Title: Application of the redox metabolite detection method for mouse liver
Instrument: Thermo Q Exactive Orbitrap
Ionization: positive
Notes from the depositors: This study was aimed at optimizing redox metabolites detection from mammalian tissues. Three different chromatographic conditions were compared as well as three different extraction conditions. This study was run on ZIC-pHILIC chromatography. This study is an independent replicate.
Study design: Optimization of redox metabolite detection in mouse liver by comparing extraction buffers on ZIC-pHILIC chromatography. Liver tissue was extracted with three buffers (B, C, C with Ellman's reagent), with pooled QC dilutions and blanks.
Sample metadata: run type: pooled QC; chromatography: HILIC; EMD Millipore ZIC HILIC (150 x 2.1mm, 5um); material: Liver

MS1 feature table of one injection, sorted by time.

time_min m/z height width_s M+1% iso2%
17.49 165.091 2.2e4 131 - -
17.49 199.133 2.2e4 33 - -
17.52 153.132 3.0e4 100 - -
17.54 179.128 3.4e4 279 - -
17.54 171.960 2.5e4 78 - -
17.54 96.044 2.5e4 97 - -
17.59 375.925 2.7e4 189 - -
17.59 170.926 2.5e4 121 - -
17.59 686.200 2.4e4 157 - -
17.59 175.133 2.3e4 9 - -
17.64 223.064 3.0e4 62 - -
17.64 189.149 2.2e4 83 - -
17.67 164.136 3.0e4 220 - -
17.67 182.009 2.5e4 12 - -
17.69 319.150 2.7e4 11 - -
17.69 194.154 2.1e4 35 - -
17.72 211.097 2.4e4 14 - -
17.74 126.055 4.3e4 176 - -
17.77 87.044 2.5e4 157 - -
17.77 199.133 2.3e4 35 - -
17.80 181.939 3.4e4 42 - -
17.80 222.965 2.5e4 29 - -
17.80 219.971 2.3e4 36 - -
17.82 198.001 1.6e5 204 - -
17.82 223.169 2.3e4 66 - -
17.82 208.118 2.2e4 12 - -
17.85 139.018 1.5e5 48 - -
17.85 200.201 2.7e4 258 - -
17.85 173.165 2.5e4 157 - -
17.85 125.038 2.4e4 23 - -
17.87 375.937 5.3e4 173 - -
17.87 72.081 2.9e4 83 - -
17.87 413.884 2.3e4 27 - -
17.87 210.170 2.2e4 72 - -
17.87 162.100 2.1e4 21 - -
17.87 182.024 2.1e4 115 - -
17.90 311.945 3.9e4 110 - -
17.90 175.133 2.2e4 26 - -
17.92 346.982 2.8e4 103 - -
17.92 580.322 2.2e4 21 - -
17.95 317.149 2.4e4 21 - -
17.97 374.903 1.3e5 232 - -
17.97 335.907 2.4e4 121 - -
18.00 297.960 1.2e5 151 - -
18.00 250.994 2.8e4 214 - -
18.02 346.031 3.1e4 112 - -
18.05 125.038 2.5e4 68 - -
18.07 221.074 2.4e4 241 - -
18.10 140.107 2.2e4 68 - -
18.12 351.937 8.5e4 187 - -
18.12 418.893 2.7e4 75 - -
18.12 212.986 2.3e4 41 - -
18.15 174.001 6.6e4 176 - -
18.17 136.076 2.6e4 92 - -
18.17 624.235 2.3e4 32 - -
18.17 204.159 2.2e4 30 - -
18.20 98.984 6.0e4 14 - -
18.20 154.086 3.2e4 326 - -
18.20 227.201 2.8e4 158 - -
18.20 157.029 2.4e4 63 - -
18.20 580.323 2.3e4 27 - -
18.22 197.017 1.4e5 163 - -
18.22 274.944 9.2e4 170 - -
18.22 158.165 4.0e4 66 - -
18.22 164.107 2.6e4 118 - -
18.22 157.086 2.5e4 32 - -
18.25 375.902 2.4e4 77 - -
18.25 189.149 2.1e4 94 - -
18.27 300.923 2.8e4 157 - -
18.27 413.884 2.4e4 45 - -
18.30 233.968 7.9e4 180 - -
18.30 163.112 2.3e4 47 - -
18.32 210.197 2.5e4 100 - -
18.32 344.034 2.1e4 54 - -
18.35 444.332 2.5e4 23 - -
18.35 250.086 2.2e4 12 - -
18.37 139.018 1.4e5 18 - -
18.37 535.265 2.3e4 137 - -
18.40 121.101 2.8e4 124 - -
18.40 213.185 2.5e4 262 - -
18.42 274.994 9.2e4 210 - -
18.42 155.990 2.6e4 137 - -
18.45 238.180 2.7e4 45 - -
18.45 213.149 2.5e4 24 - -
18.45 335.907 2.5e4 33 - -
18.47 195.983 2.9e4 146 - -
18.47 88.112 2.8e4 202 - -
18.50 200.201 2.6e4 143 - -
18.52 340.916 3.1e4 86 - -
18.52 218.896 2.1e4 69 - -
18.55 251.978 3.3e4 81 - -
18.55 157.086 2.7e4 44 - -
18.55 179.990 2.6e4 143 - -
18.55 445.120 2.6e4 81 - -
18.60 342.139 7.4e4 11 - -
18.60 204.160 2.3e4 29 - -
18.60 222.113 2.3e4 42 - -
18.65 220.133 2.5e4 106 - -
18.68 126.055 3.5e4 8 - -
18.68 137.096 2.3e4 134 - -
18.70 273.960 1.0e5 169 - -
18.73 139.018 1.4e5 32 - -
18.73 338.895 2.1e4 29 - -
18.75 215.974 3.1e4 91 - -
18.78 146.081 2.1e4 65 - -
18.80 165.087 4.7e4 42 - -
18.80 200.951 2.6e4 56 - -
18.83 193.123 2.4e4 106 - -
18.83 180.003 2.3e4 106 - -
18.85 219.983 7.6e4 193 - -
18.85 173.117 2.9e4 83 - -
18.85 297.925 2.1e4 53 - -
18.88 296.926 1.8e5 106 - -
18.88 96.044 2.6e4 72 - -
18.90 102.013 3.4e4 207 - -
18.90 334.873 3.4e4 101 - -
18.93 163.112 2.4e4 72 - -
18.95 214.940 3.3e4 35 - -
18.98 196.967 4.7e4 74 - -
18.98 221.138 3.1e4 146 - -
18.98 121.101 2.6e4 35 - -
18.98 159.100 2.4e4 17 - -
19.00 98.984 5.5e4 9 - -
19.03 342.139 6.3e4 9 - -
19.03 422.864 4.6e4 69 - -
19.03 620.436 2.7e4 97 - -
19.03 136.112 2.2e4 30 - -
19.05 118.086 2.1e5 8 - -
19.05 111.092 1.4e5 8 - -
19.05 202.069 1.3e5 20 - -
19.05 162.113 7.4e4 6 - -
19.05 204.123 7.3e4 6 - -
19.05 203.053 6.4e4 35 - -
19.05 184.073 6.0e4 8 - -
19.05 104.107 5.4e4 12 - -
19.05 208.118 4.5e4 14 - -
19.05 327.116 4.0e4 20 - -
19.05 167.154 3.4e4 6 - -
19.05 147.077 2.3e4 14 - -
19.05 172.141 2.2e4 12 - -
19.08 183.138 2.6e4 68 - -
19.08 624.235 2.5e4 60 - -
19.10 300.897 3.4e4 44 - -
19.13 234.134 2.2e4 35 - -
19.13 197.117 2.1e4 68 - -
19.15 218.949 1.5e5 60 - -
19.15 186.944 8.4e4 62 - -
19.15 362.898 8.1e4 57 - -
19.15 322.879 4.0e4 26 - -
19.15 400.857 3.6e4 42 - -
19.18 464.373 3.0e4 21 - -
19.18 278.928 2.9e4 42 - -
19.18 166.086 2.5e4 41 - -
19.18 388.851 2.5e4 12 - -
19.18 186.912 2.5e4 32 - -
19.18 416.373 2.3e4 14 - -
19.20 284.920 4.4e4 26 - -
19.20 240.931 4.2e4 23 - -
19.20 280.911 2.6e4 36 - -
19.20 215.164 2.5e4 140 - -
19.20 204.160 2.2e4 27 - -
19.23 206.943 4.4e4 54 - -
19.23 250.892 3.5e4 38 - -
19.23 366.869 2.7e4 21 - -
19.25 308.886 1.4e5 56 - -
19.25 268.893 1.1e5 41 - -
19.25 306.902 3.8e4 24 - -
19.25 202.934 2.8e4 26 - -
19.25 226.905 2.6e4 33 - -
19.25 187.097 2.5e4 65 - -
19.28 140.972 1.7e5 84 - -
19.28 180.964 1.6e5 60 - -
19.28 242.914 9.5e4 27 - -
19.28 374.857 8.9e4 50 - -
19.28 226.937 6.3e4 39 - -
19.28 346.895 3.1e4 18 - -
19.28 72.081 3.0e4 78 - -
19.30 414.850 9.9e4 50 - -
19.30 155.070 2.6e4 47 - -
19.33 378.905 4.1e4 51 - -
19.33 480.822 3.9e4 48 - -
19.33 348.878 2.3e4 23 - -
19.33 180.102 2.2e4 84 - -
19.33 227.201 2.1e4 15 - -
19.35 292.908 4.5e4 35 - -
19.35 314.147 3.0e4 63 - -
19.35 457.158 2.8e4 124 - -
19.35 137.096 2.4e4 33 - -
19.35 223.064 2.4e4 27 - -
19.38 358.880 2.9e4 47 - -
19.38 464.844 2.5e4 26 - -
19.40 286.928 9.9e4 50 - -
19.40 652.758 5.1e4 48 - -
19.40 454.842 4.7e4 47 - -
19.43 586.786 5.5e4 48 - -
19.43 352.900 4.7e4 45 - -
19.43 444.851 3.6e4 42 - -
19.43 758.721 3.4e4 11 - -
19.43 317.192 2.6e4 38 - -
19.45 626.789 4.9e4 29 - -
19.45 557.247 3.6e4 75 - -
19.45 549.803 3.1e4 38 - -
19.48 484.896 8.1e4 51 - -
19.48 546.794 6.9e4 48 - -
19.48 692.749 3.7e4 41 - -
19.48 736.741 3.2e4 30 - -
19.48 485.828 2.6e4 11 - -
19.50 412.867 2.5e4 26 - -
19.53 234.077 1.9e5 57 - -
19.53 398.885 6.9e4 39 - -
19.53 769.810 3.2e4 27 - -
19.53 656.778 2.4e4 18 - -
19.53 182.165 2.3e4 98 - -
19.53 150.092 2.1e4 26 - -
19.56 208.939 1.9e5 45 - -
19.56 614.811 1.3e5 35 - -
19.56 487.841 5.0e4 30 - -
19.56 548.865 4.8e4 38 - -
19.56 718.801 4.4e4 24 - -
19.56 656.802 3.3e4 30 - -
19.56 120.102 2.2e4 53 - -
19.58 252.928 1.4e5 44 - -
19.58 478.837 3.1e4 33 - -
19.58 133.101 2.7e4 139 - -
19.58 398.872 2.5e4 38 - -
19.58 416.373 2.3e4 23 - -
19.61 804.758 9.5e4 32 - -
19.61 654.829 9.5e4 32 - -
19.61 98.984 6.6e4 54 - -
19.61 235.921 4.4e4 42 - -
19.61 716.829 4.0e4 23 - -
19.61 624.791 2.4e4 24 - -
19.61 516.817 2.4e4 35 - -
19.63 764.738 1.2e5 30 - -
19.63 316.188 1.0e5 56 - -
19.63 603.820 5.8e4 23 - -
19.63 551.813 5.5e4 30 - -
19.63 625.788 5.0e4 20 - -
19.63 524.837 4.2e4 41 - -
19.63 707.811 4.1e4 24 - -
19.63 813.775 3.7e4 21 - -
19.63 604.795 3.6e4 26 - -
19.63 771.783 3.4e4 30 - -
19.63 215.125 3.3e4 42 - -
19.63 381.878 3.0e4 36 - -
19.63 815.747 3.0e4 9 - -
19.63 106.086 2.2e4 128 - -
19.66 676.811 1.0e5 32 - -
19.66 720.775 9.6e4 32 - -
19.66 466.842 4.9e4 29 - -
19.66 906.776 4.5e4 30 - -
19.66 581.838 4.2e4 33 - -
19.66 275.914 4.1e4 42 - -
19.66 729.792 3.8e4 29 - -
19.66 344.034 2.7e4 78 - -
19.66 752.762 2.5e4 11 - -
19.68 592.803 1.6e5 35 - -
19.68 782.774 8.1e4 32 - -
19.68 742.757 6.7e4 30 - -
19.68 760.793 5.9e4 30 - -
19.68 802.783 5.6e4 23 - -
19.68 623.828 5.1e4 14 - -
19.68 594.802 4.7e4 30 - -
19.68 634.819 4.1e4 33 - -
19.68 590.807 3.9e4 38 - -
19.68 711.756 3.8e4 26 - -
19.68 866.726 3.7e4 29 - -
19.68 643.837 3.7e4 29 - -
19.68 875.774 3.2e4 29 - -
19.68 727.820 3.2e4 26 - -
19.68 236.922 3.1e4 41 - -
19.68 496.820 2.6e4 17 - -
19.68 655.766 2.4e4 15 - -
19.68 886.764 2.3e4 18 - -
19.68 136.112 2.1e4 32 - -
19.71 658.775 2.0e5 32 - -
19.71 530.830 1.5e5 35 - -
19.71 636.793 1.5e5 35 - -
19.71 508.847 1.4e5 38 - -
19.71 592.829 1.3e5 33 - -
19.71 698.793 1.1e5 32 - -
19.71 157.084 7.4e4 39 - -
19.71 826.739 7.3e4 29 - -
19.71 738.811 6.4e4 23 - -
19.71 698.766 6.1e4 30 - -
19.71 690.763 5.1e4 6 - -
19.71 855.766 4.6e4 18 - -
19.71 128.959 4.4e4 33 - -
19.71 519.838 4.3e4 32 - -
19.71 696.820 3.9e4 27 - -
19.71 583.811 3.9e4 32 - -
19.71 740.784 3.8e4 20 - -
19.71 824.765 3.5e4 24 - -
19.71 932.701 2.8e4 35 - -
19.71 174.113 2.4e4 26 - -
19.71 910.720 2.3e4 27 - -
19.71 822.741 2.3e4 11 - -
19.73 314.903 1.7e5 39 - -
19.73 541.820 8.7e4 27 - -
19.73 354.895 8.0e4 39 - -
19.73 584.799 6.5e4 33 - -
19.73 130.958 5.6e4 36 - -
19.73 561.828 5.2e4 23 - -
19.73 499.828 4.9e4 35 - -
19.73 139.050 4.6e4 35 - -
19.73 212.033 4.5e4 32 - -
19.73 312.907 4.1e4 50 - -
19.73 612.838 3.9e4 27 - -
19.73 637.780 3.9e4 35 - -
19.73 751.773 3.8e4 18 - -
19.73 780.801 3.8e4 30 - -
19.73 667.793 3.7e4 30 - -
19.73 709.783 3.6e4 26 - -
19.73 550.838 3.5e4 26 - -
19.73 261.121 3.3e4 122 - -
19.73 199.131 3.3e4 35 - -
19.73 773.755 3.0e4 17 - -
19.73 917.766 3.0e4 23 - -
19.73 793.765 2.9e4 26 - -
19.73 124.097 2.8e4 158 - -
19.73 435.855 2.8e4 17 - -
19.73 954.682 2.8e4 32 - -
19.73 657.777 2.5e4 15 - -
19.73 897.757 2.4e4 21 - -
19.73 87.044 2.3e4 42 - -
19.73 485.829 2.3e4 20 - -
19.76 402.882 1.8e5 41 - -
19.76 129.957 8.9e4 42 - -
19.76 605.792 7.1e4 24 - -
19.76 531.816 6.3e4 32 - -
19.76 822.793 5.6e4 29 - -
19.76 378.879 5.5e4 42 - -
19.76 418.872 5.4e4 44 - -
19.76 128.949 5.3e4 35 - -
19.76 833.784 4.8e4 14 - -
19.76 273.167 4.8e4 41 - -
19.76 665.820 4.7e4 33 - -
19.76 425.287 4.4e4 36 - -
19.76 844.774 4.4e4 36 - -
19.76 678.770 4.1e4 23 - -
19.76 864.783 3.5e4 27 - -
19.76 870.702 3.4e4 27 - -
19.76 166.975 3.4e4 32 - -
19.76 835.756 3.1e4 23 - -
19.76 685.829 3.1e4 27 - -
19.76 276.914 2.7e4 36 - -
19.76 240.142 2.7e4 17 - -
19.76 532.384 2.3e4 21 - -
19.76 572.805 2.2e4 9 - -
19.76 570.808 2.2e4 24 - -
19.76 950.737 2.1e4 24 - -
19.78 424.864 2.1e5 38 - -
19.78 358.892 1.3e5 42 - -
19.78 296.918 1.2e5 42 - -
19.78 128.949 6.6e4 33 - -
19.78 464.883 6.6e4 41 - -
19.78 498.831 5.7e4 32 - -
19.78 526.883 4.6e4 36 - -
19.78 928.758 3.9e4 30 - -
19.78 791.793 3.9e4 26 - -
19.78 645.810 3.7e4 33 - -
19.78 380.900 3.6e4 35 - -
19.78 800.811 3.1e4 21 - -
19.78 679.771 3.0e4 11 - -
19.78 405.300 2.4e4 23 - -
19.78 180.102 2.4e4 17 - -
19.78 798.713 2.3e4 39 - -
19.78 848.718 2.2e4 23 - -
19.78 340.268 2.2e4 12 - -
19.81 570.847 1.0e5 38 - -
19.81 486.865 8.5e4 41 - -
19.81 632.847 5.4e4 36 - -
19.81 687.802 3.8e4 20 - -
19.81 173.079 2.2e4 32 - -
19.83 420.867 8.1e4 39 - -
19.83 749.802 4.2e4 26 - -
19.83 656.778 2.3e4 14 - -
19.86 139.018 5.8e4 8 - -
19.88 484.844 6.6e4 38 - -
19.88 346.032 3.0e4 69 - -
19.88 214.180 2.7e4 17 - -
19.88 445.120 2.6e4 47 - -
19.88 633.784 2.5e4 11 - -
19.88 464.844 2.3e4 15 - -
19.91 676.769 2.9e4 38 - -
19.91 842.707 2.5e4 9 - -
19.93 559.800 2.5e4 9 - -
19.96 608.802 2.5e4 9 - -
19.96 152.107 2.2e4 20 - -
19.98 440.839 3.7e4 12 - -
19.98 630.781 2.4e4 15 - -
20.01 396.848 2.0e5 12 - -
20.01 462.820 1.2e5 11 - -
20.01 568.784 9.6e4 11 - -
20.01 502.813 8.9e4 12 - -
20.01 224.912 6.8e4 12 - -
20.01 436.841 4.9e4 8 - -
20.01 608.777 4.5e4 11 - -
20.01 302.902 3.5e4 8 - -
20.01 674.747 3.4e4 12 - -
